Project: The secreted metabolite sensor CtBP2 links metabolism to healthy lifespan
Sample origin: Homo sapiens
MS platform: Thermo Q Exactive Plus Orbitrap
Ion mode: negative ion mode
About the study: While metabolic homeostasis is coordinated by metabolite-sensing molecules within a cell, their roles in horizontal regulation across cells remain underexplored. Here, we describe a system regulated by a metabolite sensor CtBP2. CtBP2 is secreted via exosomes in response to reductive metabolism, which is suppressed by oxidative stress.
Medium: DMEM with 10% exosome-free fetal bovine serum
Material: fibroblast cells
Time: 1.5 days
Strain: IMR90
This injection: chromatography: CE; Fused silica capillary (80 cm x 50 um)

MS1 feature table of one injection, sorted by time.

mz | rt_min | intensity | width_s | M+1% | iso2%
219.012 | 19.79 | 4.6e3 | 9 | - | -
484.950 | 19.79 | 3.7e4 | 15 | - | -
481.023 | 19.80 | 3.5e4 | 16 | - | -
193.024 | 19.80 | 2.1e4 | 12 | - | -
87.009 | 19.80 | 1.3e4 | 4 | - | -
144.992 | 19.80 | 5.1e3 | 69 | - | -
108.996 | 19.81 | 3.6e4 | 8 | - | -
191.015 | 19.83 | 1.0e4 | 8 | - | -
582.927 | 19.83 | 6.2e3 | 14 | - | -
76.970 | 19.84 | 1.8e4 | 3 | - | -
482.027 | 19.84 | 6.1e3 | 13 | - | -
78.960 | 19.84 | 5.1e3 | 6 | - | -
191.016 | 19.86 | 9.7e3 | 4 | - | -
87.009 | 19.86 | 6.7e3 | 6 | - | -
75.562 | 19.87 | 2.0e4 | 7 | - | -
191.025 | 19.90 | 6.8e3 | 11 | 17 | -
94.981 | 19.92 | 4.6e4 | 5 | - | -
312.942 | 19.94 | 4.8e3 | 23 | - | -
75.562 | 19.96 | 2.0e4 | 5 | - | -
96.971 | 19.96 | 6.2e3 | 11 | - | -
76.970 | 19.97 | 1.5e4 | 3 | - | -
284.267 | 19.97 | 5.2e3 | 44 | - | -
94.981 | 20.00 | 5.0e4 | 4 | - | -
158.925 | 20.00 | 1.3e4 | 59 | - | -
76.970 | 20.02 | 1.8e4 | 3 | - | -
108.996 | 20.03 | 4.2e4 | 5 | - | -
155.002 | 20.03 | 1.4e4 | 39 | - | -
108.996 | 20.05 | 3.2e4 | 3 | - | -
76.970 | 20.05 | 2.0e4 | 11 | - | -
80.963 | 20.08 | 6.0e3 | 43 | - | -
176.936 | 20.09 | 5.0e4 | 7 | - | -
555.994 | 20.09 | 4.7e3 | 10 | - | -
75.562 | 20.10 | 2.0e4 | 7 | - | -
94.981 | 20.13 | 4.9e4 | 5 | - | -
75.562 | 20.16 | 1.9e4 | 4 | - | -
96.960 | 20.16 | 8.5e3 | 2 | - | -
176.936 | 20.18 | 4.3e4 | 3 | - | -
94.981 | 20.24 | 5.1e4 | 18 | - | -
108.996 | 20.24 | 3.9e4 | 4 | - | -
76.970 | 20.24 | 2.1e4 | 6 | - | -
75.562 | 20.25 | 2.0e4 | 16 | - | -
176.936 | 20.26 | 4.5e4 | 8 | - | -
96.960 | 20.33 | 8.4e3 | 5 | - | -
98.974 | 20.35 | 9.2e3 | 18 | - | -
108.996 | 20.39 | 3.3e4 | 2 | - | -
108.996 | 20.42 | 4.0e4 | 4 | - | -
80.963 | 20.43 | 5.8e3 | 8 | - | -
176.936 | 20.43 | 4.9e4 | 7 | - | -
76.970 | 20.43 | 1.9e4 | 4 | - | -
414.845 | 20.46 | 9.8e3 | 182 | - | -
173.009 | 20.50 | 9.7e4 | 5 | 8 | -
168.981 | 20.51 | 4.5e3 | 9 | - | -
94.981 | 20.52 | 5.2e4 | 4 | - | -
108.996 | 20.52 | 3.7e4 | 7 | - | -
173.009 | 20.53 | 1.1e5 | 2 | 7 | 2
176.936 | 20.53 | 5.2e4 | 7 | - | -
76.970 | 20.53 | 1.9e4 | 6 | - | -
404.963 | 20.54 | 6.0e3 | 12 | - | -
165.019 | 20.55 | 2.3e4 | 10 | 11 | -
73.029 | 20.55 | 1.5e4 | 104 | - | -
158.925 | 20.55 | 1.2e4 | 13 | - | -
209.009 | 20.56 | 1.3e5 | 10 | 10 | 1
555.994 | 20.56 | 5.7e3 | 7 | - | -
174.947 | 20.57 | 4.5e4 | 42 | - | -
306.986 | 20.57 | 3.2e4 | 10 | - | -
129.019 | 20.57 | 2.2e4 | 13 | - | -
85.029 | 20.57 | 1.0e4 | 11 | - | -
111.009 | 20.57 | 5.4e3 | 10 | - | -
104.001 | 20.58 | 1.5e4 | 9 | - | -
236.903 | 20.58 | 1.3e4 | 183 | - | -
80.963 | 20.59 | 6.8e3 | 3 | - | -
176.936 | 20.62 | 4.8e4 | 3 | - | -
108.996 | 20.62 | 4.0e4 | 5 | - | -
75.562 | 20.62 | 2.0e4 | 9 | - | -
98.974 | 20.64 | 9.1e3 | 12 | - | -
94.981 | 20.66 | 5.0e4 | 3 | - | -
108.996 | 20.66 | 4.0e4 | 3 | - | -
176.936 | 20.67 | 4.8e4 | 6 | - | -
555.994 | 20.68 | 5.0e3 | 6 | - | -
94.981 | 20.69 | 4.6e4 | 2 | - | -
154.947 | 20.69 | 4.6e3 | 39 | - | -
76.970 | 20.70 | 1.8e4 | 6 | - | -
108.996 | 20.71 | 3.5e4 | 2 | - | -
75.562 | 20.72 | 1.9e4 | 8 | - | -
158.925 | 20.73 | 1.4e4 | 8 | - | -
96.960 | 20.75 | 8.5e3 | 4 | - | -
108.996 | 20.75 | 3.6e4 | 9 | - | -
155.002 | 20.77 | 1.4e4 | 45 | - | -
94.981 | 20.79 | 5.1e4 | 6 | - | -
96.960 | 20.80 | 7.3e3 | 4 | - | -
94.981 | 20.85 | 4.9e4 | 6 | - | -
98.974 | 20.86 | 9.0e3 | 15 | - | -
108.996 | 20.87 | 4.2e4 | 11 | 2 | -
192.023 | 20.87 | 7.1e3 | 12 | - | -
484.950 | 20.88 | 4.9e3 | 12 | - | -
386.973 | 20.91 | 1.4e4 | 13 | - | -
288.996 | 20.92 | 9.7e3 | 12 | 13 | -
191.020 | 20.93 | 1.1e5 | 12 | - | -
105.989 | 20.93 | 6.2e3 | 8 | - | -
76.970 | 20.95 | 1.9e4 | 11 | - | -
